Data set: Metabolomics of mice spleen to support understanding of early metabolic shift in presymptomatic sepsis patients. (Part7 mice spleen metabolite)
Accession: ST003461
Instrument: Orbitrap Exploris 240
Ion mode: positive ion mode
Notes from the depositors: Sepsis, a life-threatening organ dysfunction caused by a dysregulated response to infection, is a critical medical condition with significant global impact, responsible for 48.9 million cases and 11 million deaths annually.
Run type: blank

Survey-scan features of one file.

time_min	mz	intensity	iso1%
8.81	294.920	1.1e5	-
8.81	503.822	1.0e5	-
8.81	188.128	9.4e4	-
8.81	99.080	9.0e4	-
8.81	313.330	8.9e4	-
8.82	503.290	3.3e5	-
8.82	457.358	2.5e5	-
8.82	413.320	2.3e5	-
8.82	185.154	1.7e5	-
8.82	497.272	1.3e5	-
8.82	244.191	1.2e5	-
8.82	564.359	1.1e5	-
8.82	495.224	9.8e4	-
8.82	135.080	9.7e4	-
8.82	282.279	9.2e4	-
8.82	467.875	7.5e4	-
8.83	271.238	3.0e5	-
8.83	681.996	1.6e5	-
8.83	158.096	1.2e5	-
8.83	491.309	1.2e5	-
8.83	341.305	1.2e5	-
8.83	372.893	1.1e5	-
8.83	513.417	1.1e5	-
8.83	438.379	9.3e4	-
8.83	183.138	8.6e4	-
8.84	397.237	3.0e5	-
8.84	392.282	2.3e5	-
8.84	125.096	1.3e5	-
8.85	380.301	3.6e5	-
8.85	415.247	2.4e5	-
8.85	543.340	1.5e5	-
8.85	565.354	8.9e4	-
8.86	351.099	3.4e5	-
8.86	239.070	3.1e5	-
8.86	310.201	2.8e5	-
8.86	332.292	2.8e5	-
8.86	277.237	1.7e5	-
8.86	548.452	1.3e5	-
8.87	248.258	3.9e5	-
8.87	344.186	2.8e5	-
8.87	87.083	2.3e5	-
8.87	177.091	1.9e5	-
8.87	190.077	1.1e5	-
8.87	415.211	7.9e4	-
8.88	223.097	3.5e5	-
8.88	318.300	1.4e5	-
8.88	217.068	1.1e5	-
8.88	134.959	8.9e4	-
8.89	87.077	2.5e5	-
8.89	300.290	9.4e4	-
8.90	309.119	3.1e5	-
8.90	226.141	1.3e5	-
8.90	326.146	1.1e5	-
8.92	445.276	1.7e5	-
8.92	273.185	7.4e4	-
8.92	600.697	6.8e4	-
8.92	111.080	6.7e4	-
8.93	217.143	3.3e5	-
8.93	378.249	3.0e5	-
8.93	143.070	2.8e5	-
8.93	186.121	2.1e5	-
8.93	661.538	1.5e5	-
8.93	195.174	8.4e4	-
8.93	213.160	7.9e4	-
8.94	371.101	3.0e5	-
8.94	167.055	2.8e5	-
8.94	298.082	2.3e5	-
8.94	299.062	1.7e5	-
8.94	325.200	9.7e4	-
8.94	686.440	8.1e4	-
8.96	364.834	8.4e4	-
8.96	239.200	7.6e4	-
8.96	255.158	7.1e4	-
8.96	294.920	7.1e4	-
8.97	330.210	1.9e5	-
8.97	335.165	9.9e4	-
8.97	438.379	9.1e4	-
8.97	193.143	6.1e4	-
8.98	317.115	3.9e5	-
8.98	359.291	2.8e5	-
8.98	659.481	2.1e5	67
8.98	579.293	2.1e5	-
8.98	236.072	1.0e5	-
8.98	372.893	8.9e4	-
8.99	207.174	2.0e5	-
8.99	403.233	8.7e4	-
9.00	332.331	3.2e5	-
9.00	111.044	1.9e5	-
9.00	258.279	9.4e4	-
9.00	70.065	8.6e4	-
9.00	85.101	6.9e4	-
9.01	277.237	2.9e5	-
9.01	711.504	1.2e5	-
9.03	359.243	3.0e5	-
9.03	250.178	1.3e5	-
9.03	361.327	1.3e5	-
9.03	415.210	9.7e4	-
9.03	134.959	9.7e4	-
9.03	341.305	8.7e4	-
9.03	144.065	8.5e4	-
